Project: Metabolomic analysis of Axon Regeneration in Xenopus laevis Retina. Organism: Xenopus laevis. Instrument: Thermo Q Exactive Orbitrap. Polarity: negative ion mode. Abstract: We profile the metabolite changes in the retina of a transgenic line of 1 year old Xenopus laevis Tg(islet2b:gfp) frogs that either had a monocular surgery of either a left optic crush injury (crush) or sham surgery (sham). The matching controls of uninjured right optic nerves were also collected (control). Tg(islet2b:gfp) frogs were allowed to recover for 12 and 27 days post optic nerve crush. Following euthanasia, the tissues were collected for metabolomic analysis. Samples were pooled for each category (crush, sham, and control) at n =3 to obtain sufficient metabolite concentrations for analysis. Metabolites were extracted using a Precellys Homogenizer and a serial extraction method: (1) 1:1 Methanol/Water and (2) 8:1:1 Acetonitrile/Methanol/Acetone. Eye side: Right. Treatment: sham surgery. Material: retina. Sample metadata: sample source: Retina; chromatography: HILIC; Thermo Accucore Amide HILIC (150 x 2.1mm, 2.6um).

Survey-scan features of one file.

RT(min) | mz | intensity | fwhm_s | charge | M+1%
14.00 | 115.9197 | 1.0e4 | 4 | - | -
14.00 | 166.8325 | 1.0e4 | 6 | - | -
14.00 | 325.1848 | 1.0e4 | 4 | - | -
14.00 | 197.0381 | 1.0e4 | 5 | - | -
14.00 | 445.6757 | 1.0e4 | 12 | - | -
14.00 | 264.9349 | 9.9e3 | 6 | - | -
14.00 | 184.0190 | 9.8e3 | 4 | - | -
14.00 | 228.9940 | 9.8e3 | 5 | - | -
14.00 | 104.9527 | 9.5e3 | 7 | - | -
14.00 | 135.8939 | 9.5e3 | 5 | - | -
14.00 | 150.9407 | 9.3e3 | 6 | - | -
14.00 | 72.9419 | 9.2e3 | 6 | - | -
14.00 | 254.9973 | 9.2e3 | 4 | - | -
14.00 | 121.9430 | 9.0e3 | 6 | - | -
14.00 | 217.8599 | 8.3e3 | 7 | - | -
14.00 | 171.8314 | 7.9e3 | 5 | - | -
14.00 | 171.8704 | 7.7e3 | 9 | - | -
14.00 | 168.9119 | 7.5e3 | 5 | - | -
14.00 | 174.9554 | 7.2e3 | 8 | - | -
14.00 | 311.1691 | 7.1e3 | 8 | - | -
14.00 | 244.9855 | 7.0e3 | 4 | - | -
14.00 | 344.9796 | 6.9e3 | 6 | - | -
14.00 | 270.0655 | 6.9e3 | 7 | - | -
14.00 | 116.9714 | 6.8e3 | 8 | - | -
14.00 | 115.0026 | 6.6e3 | 7 | - | -
14.00 | 174.8389 | 6.2e3 | 10 | - | -
14.00 | 298.0968 | 6.0e3 | 6 | - | -
14.00 | 789.4960 | 5.9e3 | 7 | - | -
14.00 | 156.0559 | 5.8e3 | 12 | - | -
14.06 | 82.9529 | 5.4e4 | 3 | - | -
14.06 | 105.0182 | 3.5e4 | 4 | - | -
14.06 | 193.8151 | 1.3e4 | 5 | - | -
14.13 | 136.8907 | 3.0e4 | 3 | - | -
14.16 | 134.8637 | 1.5e4 | 4 | - | -
14.18 | 82.9707 | 9.3e4 | 3 | - | -
14.18 | 84.9500 | 8.2e4 | 4 | - | -
14.18 | 160.8413 | 7.3e4 | 4 | - | -
14.18 | 134.8936 | 4.8e4 | 4 | - | -
14.18 | 92.9268 | 3.7e4 | 4 | - | -
14.18 | 94.9239 | 2.6e4 | 4 | - | -
14.18 | 102.9557 | 2.2e4 | 3 | - | -
14.18 | 94.9894 | 2.0e4 | 5 | - | -
14.18 | 164.8361 | 1.8e4 | 4 | - | -
14.18 | 116.0029 | 1.4e4 | 5 | - | -
14.18 | 88.0028 | 6.7e3 | 5 | - | -
14.18 | 129.9747 | 6.6e3 | 3 | - | -
14.18 | 70.9448 | 6.0e3 | 5 | - | -
14.20 | 132.8669 | 1.1e5 | 4 | - | -
14.20 | 201.8017 | 1.0e5 | 4 | 1 | 2
14.20 | 162.8383 | 7.6e4 | 4 | - | -
14.20 | 257.8195 | 7.2e4 | 4 | - | -
14.20 | 255.8223 | 6.8e4 | 4 | - | -
14.20 | 134.8640 | 6.1e4 | 7 | - | -
14.20 | 218.0933 | 5.7e4 | 5 | 1 | 12
14.20 | 235.0837 | 5.4e4 | 6 | 1 | 13
14.20 | 193.8152 | 4.5e4 | 4 | - | -
14.20 | 219.8552 | 4.2e4 | 4 | - | -
14.20 | 134.8650 | 3.8e4 | 4 | - | -
14.20 | 221.8523 | 3.4e4 | 4 | - | -
14.20 | 161.8415 | 3.1e4 | 4 | - | -
14.20 | 205.8394 | 3.0e4 | 4 | - | -
14.20 | 180.9725 | 3.0e4 | 4 | - | -
14.20 | 159.8444 | 3.0e4 | 4 | - | -
14.20 | 136.8622 | 2.9e4 | 4 | - | -
14.20 | 207.8365 | 2.7e4 | 4 | - | -
14.20 | 164.8354 | 2.5e4 | 3 | - | -
14.20 | 128.9586 | 2.5e4 | 4 | - | -
14.20 | 259.8165 | 2.3e4 | 4 | - | -
14.20 | 127.0003 | 1.8e4 | 4 | - | -
14.20 | 140.9119 | 1.8e4 | 5 | - | -
14.20 | 148.0065 | 1.6e4 | 5 | - | -
14.20 | 119.0339 | 1.5e4 | 4 | - | -
14.20 | 162.8417 | 1.5e4 | 4 | - | -
14.20 | 123.9011 | 1.5e4 | 4 | - | -
14.20 | 164.8387 | 1.4e4 | 3 | - | -
14.20 | 248.9607 | 1.2e4 | 4 | - | -
14.20 | 421.2272 | 1.2e4 | 4 | 1 | 18
14.20 | 223.8494 | 1.2e4 | 4 | - | -
14.20 | 135.9701 | 1.2e4 | 5 | - | -
14.20 | 119.9459 | 1.1e4 | 4 | - | -
14.20 | 441.6817 | 1.0e4 | 4 | - | -
14.20 | 209.8336 | 1.0e4 | 4 | - | -
14.20 | 439.6847 | 1.0e4 | 4 | - | -
14.20 | 136.8610 | 9.9e3 | 4 | - | -
14.20 | 182.0220 | 9.8e3 | 6 | - | -
14.20 | 163.8385 | 8.2e3 | 4 | - | -
14.20 | 167.9310 | 7.9e3 | 8 | - | -
14.20 | 280.0704 | 7.2e3 | 5 | - | -
14.20 | 146.9651 | 7.0e3 | 4 | - | -
14.20 | 236.0959 | 6.6e3 | 9 | - | -
14.20 | 125.8992 | 6.1e3 | 7 | - | -
14.20 | 316.9481 | 6.0e3 | 6 | - | -
14.20 | 170.9436 | 6.0e3 | 4 | - | -
14.21 | 256.0497 | 1.1e5 | 5 | 1 | 9
14.21 | 136.8908 | 3.9e4 | 4 | - | -
14.21 | 144.9226 | 3.0e4 | 5 | - | -
14.21 | 116.9275 | 2.9e4 | 5 | - | -
14.21 | 153.8678 | 2.6e4 | 5 | - | -
14.21 | 381.1605 | 2.6e4 | 5 | 1 | 28
14.21 | 188.8970 | 2.4e4 | 8 | - | -
14.21 | 167.8360 | 1.8e4 | 5 | - | -
14.21 | 155.8648 | 1.8e4 | 4 | - | -
14.21 | 190.8941 | 1.6e4 | 8 | - | -
14.21 | 214.1347 | 1.5e4 | 4 | - | -
14.21 | 169.8329 | 1.5e4 | 5 | - | -
14.21 | 115.9196 | 1.4e4 | 4 | - | -
14.21 | 186.1032 | 1.4e4 | 5 | - | -
14.21 | 135.8939 | 1.3e4 | 4 | - | -
14.21 | 166.9149 | 1.3e4 | 4 | - | -
14.21 | 200.1189 | 1.3e4 | 5 | - | -
14.21 | 117.9999 | 9.2e3 | 6 | - | -
14.21 | 250.1118 | 8.7e3 | 5 | - | -
14.21 | 173.0844 | 7.2e3 | 5 | - | -
14.21 | 158.9384 | 6.2e3 | 6 | - | -
14.34 | 136.8908 | 2.0e4 | 6 | - | -
14.35 | 160.8413 | 1.1e5 | 3 | - | -
14.35 | 132.8669 | 1.1e5 | 4 | - | -
14.35 | 255.8224 | 1.1e5 | 3 | - | -
14.35 | 257.8195 | 1.0e5 | 3 | - | -
14.35 | 134.8640 | 7.4e4 | 4 | - | -
14.35 | 256.0497 | 7.2e4 | 5 | 1 | 11
14.35 | 193.8152 | 6.2e4 | 4 | - | -
14.35 | 219.8552 | 5.7e4 | 3 | - | -
14.35 | 205.8394 | 4.8e4 | 3 | - | -
14.35 | 207.8365 | 4.6e4 | 3 | - | -
14.35 | 159.8444 | 4.4e4 | 3 | - | -
14.35 | 134.8651 | 4.3e4 | 3 | - | -
14.35 | 161.8415 | 4.3e4 | 3 | - | -
14.35 | 164.8354 | 3.6e4 | 3 | - | -
14.35 | 136.8622 | 3.3e4 | 4 | - | -
14.35 | 123.9011 | 2.6e4 | 4 | - | -
14.35 | 162.8417 | 2.1e4 | 3 | - | -
14.35 | 164.8388 | 2.1e4 | 3 | - | -
14.35 | 116.9275 | 2.1e4 | 5 | - | -
14.35 | 127.0003 | 1.6e4 | 3 | - | -
14.35 | 381.1605 | 1.4e4 | 5 | 1 | 22
14.35 | 102.9556 | 1.3e4 | 3 | - | -
14.35 | 248.9607 | 1.3e4 | 3 | - | -
14.35 | 119.9460 | 1.3e4 | 4 | - | -
14.35 | 441.6819 | 1.3e4 | 5 | - | -
14.35 | 153.8678 | 1.3e4 | 5 | - | -
14.35 | 136.8610 | 1.2e4 | 9 | - | -
14.35 | 163.8385 | 1.2e4 | 3 | - | -
14.35 | 203.7988 | 1.1e4 | 4 | - | -
14.35 | 167.8360 | 1.0e4 | 5 | - | -
14.35 | 142.9090 | 1.0e4 | 4 | - | -
14.35 | 182.0220 | 1.0e4 | 3 | - | -
14.35 | 167.9311 | 9.8e3 | 4 | - | -
14.35 | 421.2273 | 9.5e3 | 4 | - | -
14.35 | 214.1347 | 9.2e3 | 5 | - | -
14.35 | 186.1032 | 8.9e3 | 5 | - | -
14.35 | 169.8329 | 8.4e3 | 6 | - | -
14.35 | 125.8981 | 8.1e3 | 5 | - | -
14.35 | 166.8345 | 8.1e3 | 5 | - | -
14.35 | 155.8649 | 6.9e3 | 5 | - | -
14.35 | 200.1189 | 5.9e3 | 6 | - | -
14.35 | 236.0960 | 5.9e3 | 8 | - | -
14.35 | 146.9651 | 5.8e3 | 4 | - | -
14.37 | 84.9500 | 9.1e4 | 4 | - | -
14.37 | 82.9707 | 8.4e4 | 4 | - | -
14.37 | 218.0933 | 5.5e4 | 5 | 1 | 10
14.37 | 162.8383 | 5.5e4 | 4 | - | -
14.37 | 92.0058 | 4.9e4 | 4 | - | -
14.37 | 92.9268 | 4.5e4 | 3 | - | -
14.37 | 235.0836 | 4.1e4 | 5 | 1 | 12
14.37 | 94.9239 | 3.0e4 | 4 | - | -
14.37 | 144.9226 | 1.9e4 | 5 | - | -
14.37 | 94.9894 | 1.9e4 | 3 | - | -
14.37 | 93.0067 | 1.8e4 | 4 | - | -
14.37 | 119.0340 | 1.5e4 | 3 | - | -
14.37 | 116.0029 | 1.1e4 | 4 | - | -
14.37 | 148.0066 | 9.9e3 | 5 | - | -
14.37 | 117.9999 | 8.5e3 | 4 | - | -
14.37 | 280.0704 | 6.3e3 | 5 | - | -
14.44 | 160.8413 | 1.0e5 | 5 | - | -
14.44 | 221.8522 | 5.8e4 | 6 | - | -
14.44 | 134.8639 | 4.4e4 | 4 | - | -
14.44 | 180.9725 | 3.6e4 | 5 | - | -
14.44 | 161.8414 | 3.6e4 | 3 | - | -
14.44 | 134.8651 | 3.1e4 | 3 | - | -
14.44 | 193.8151 | 3.0e4 | 4 | - | -
14.44 | 164.8360 | 3.0e4 | 6 | - | -
14.44 | 127.0003 | 1.9e4 | 6 | - | -
14.44 | 248.9607 | 1.7e4 | 5 | - | -
14.44 | 194.9883 | 8.3e3 | 6 | - | -
14.46 | 132.8669 | 8.1e4 | 4 | - | -
14.46 | 201.8017 | 7.1e4 | 4 | - | -
14.46 | 219.8552 | 6.6e4 | 5 | - | -
14.46 | 205.8394 | 5.4e4 | 4 | - | -
14.46 | 207.8365 | 5.3e4 | 4 | - | -
14.46 | 218.0933 | 2.9e4 | 5 | - | -
14.46 | 136.8622 | 2.5e4 | 6 | - | -
14.48 | 102.9557 | 3.0e4 | 3 | - | -
14.48 | 92.0058 | 2.9e4 | 3 | - | -
14.55 | 91.0021 | 1.5e4 | 7 | - | -
14.58 | 105.0182 | 8.5e4 | 4 | - | -
14.58 | 132.8669 | 8.2e4 | 5 | - | -
14.58 | 201.8017 | 5.5e4 | 4 | - | -
14.58 | 134.8639 | 5.0e4 | 12 | - | -
14.58 | 82.9707 | 4.9e4 | 4 | - | -
14.58 | 84.9500 | 3.4e4 | 4 | - | -
14.58 | 180.9725 | 2.6e4 | 6 | - | -
14.58 | 128.9586 | 2.0e4 | 5 | - | -
14.58 | 248.9607 | 1.1e4 | 3 | - | -
14.58 | 127.0003 | 9.8e3 | 5 | - | -
14.63 | 134.8637 | 7.9e3 | 5 | - | -
14.65 | 132.8668 | 5.4e4 | 5 | - | -
14.65 | 82.9706 | 5.4e4 | 5 | - | -
14.65 | 173.0842 | 5.8e3 | 6 | - | -
14.67 | 144.9225 | 3.6e4 | 3 | - | -
14.67 | 188.8970 | 2.0e4 | 4 | - | -
14.67 | 190.8940 | 9.6e3 | 6 | - | -
14.67 | 105.9592 | 7.0e3 | 4 | - | -
14.69 | 198.8080 | 1.2e4 | 8 | - | -
14.69 | 196.8109 | 1.0e4 | 8 | - | -
14.69 | 132.8991 | 7.3e3 | 5 | - | -
14.70 | 160.8411 | 2.3e4 | 10 | - | -
14.70 | 391.1893 | 8.3e3 | 7 | 1 | 32
14.70 | 209.0613 | 6.6e3 | 8 | - | -
14.72 | 84.9499 | 8.0e4 | 10 | - | -
14.72 | 144.9225 | 6.7e4 | 7 | - | -
14.72 | 381.1604 | 5.7e4 | 23 | - | -
14.72 | 193.8151 | 5.2e4 | 19 | - | -
14.72 | 162.8382 | 2.2e4 | 10 | - | -
14.72 | 186.1031 | 2.1e4 | 9 | - | -
14.72 | 383.1575 | 1.7e4 | 24 | - | -
14.72 | 200.1189 | 1.6e4 | 8 | - | -
14.72 | 169.8628 | 1.1e4 | 20 | - | -
14.72 | 159.8443 | 9.8e3 | 6 | - | -
14.72 | 231.0709 | 9.6e3 | 24 | - | -
14.72 | 182.0220 | 9.3e3 | 10 | - | -
14.72 | 164.8353 | 7.7e3 | 9 | - | -
14.72 | 171.8598 | 7.6e3 | 17 | - | -
14.72 | 179.8917 | 6.9e3 | 19 | - | -
14.72 | 80.9731 | 6.8e3 | 10 | - | -
14.72 | 197.8026 | 6.4e3 | 13 | - | -
14.82 | 218.0932 | 1.2e5 | 21 | - | -
14.82 | 136.8907 | 1.1e5 | 10 | - | -
14.82 | 115.9196 | 3.1e4 | 17 | - | -
14.82 | 167.8360 | 2.8e4 | 5 | - | -
14.82 | 186.1031 | 2.6e4 | 5 | - | -
14.82 | 188.8970 | 2.6e4 | 9 | - | -
14.82 | 169.8328 | 2.1e4 | 5 | - | -
14.82 | 200.1189 | 2.0e4 | 6 | - | -
14.82 | 135.9700 | 1.6e4 | 5 | - | -
14.82 | 94.9239 | 1.3e4 | 6 | - | -
14.82 | 173.0844 | 1.3e4 | 21 | - | -
14.82 | 145.9227 | 1.2e4 | 4 | - | -
14.82 | 259.0500 | 1.1e4 | 21 | - | -
14.82 | 209.0614 | 7.6e3 | 15 | - | -
14.82 | 228.9939 | 7.5e3 | 23 | - | -
14.82 | 194.9882 | 6.7e3 | 17 | - | -
14.84 | 82.9707 | 9.6e4 | 4 | - | -
14.84 | 132.8669 | 9.0e4 | 4 | - | -
14.84 | 134.8639 | 5.9e4 | 3 | - | -
14.84 | 92.0058 | 4.8e4 | 3 | - | -
14.84 | 119.0339 | 2.3e4 | 4 | - | -
14.84 | 255.8222 | 2.3e4 | 8 | - | -
14.84 | 94.9893 | 2.2e4 | 3 | - | -
14.84 | 92.9268 | 2.2e4 | 3 | - | -
14.84 | 221.8522 | 2.2e4 | 4 | - | -
14.84 | 107.9927 | 2.1e4 | 4 | - | -
14.84 | 257.8193 | 2.1e4 | 5 | - | -
14.84 | 116.0028 | 1.9e4 | 3 | - | -
14.84 | 219.8551 | 1.8e4 | 5 | - | -
14.84 | 93.0067 | 1.7e4 | 3 | - | -
14.84 | 166.9148 | 1.7e4 | 5 | - | -
14.84 | 205.8393 | 1.7e4 | 6 | - | -
14.84 | 207.8364 | 1.5e4 | 5 | - | -
14.84 | 137.8909 | 1.4e4 | 4 | - | -
14.84 | 140.9118 | 1.4e4 | 4 | - | -
14.84 | 117.9999 | 1.1e4 | 4 | - | -
14.84 | 180.9725 | 1.1e4 | 4 | - | -
14.84 | 197.0380 | 9.8e3 | 5 | - | -
14.84 | 171.8313 | 9.6e3 | 4 | - | -
14.84 | 280.0703 | 9.6e3 | 5 | - | -
14.84 | 259.8164 | 9.1e3 | 12 | - | -
14.84 | 70.9448 | 8.4e3 | 6 | - | -
14.84 | 129.9748 | 8.3e3 | 7 | - | -
14.84 | 278.0733 | 8.3e3 | 5 | - | -
14.84 | 223.8493 | 7.7e3 | 7 | - | -
14.84 | 240.0047 | 7.6e3 | 6 | - | -
14.84 | 72.9418 | 6.4e3 | 7 | - | -
14.84 | 130.9556 | 6.2e3 | 5 | - | -
14.84 | 230.0072 | 6.2e3 | 8 | - | -
14.88 | 201.8016 | 1.1e5 | 21 | - | -
14.93 | 200.1189 | 1.6e4 | 7 | - | -
14.93 | 203.7987 | 7.9e3 | 21 | - | -
14.96 | 172.0921 | 6.3e3 | 7 | - | -
14.98 | 188.8970 | 3.7e4 | 5 | - | -
14.98 | 135.8938 | 3.6e4 | 7 | - | -
14.98 | 182.0220 | 1.3e4 | 4 | - | -
15.00 | 117.9999 | 8.7e3 | 5 | - | -
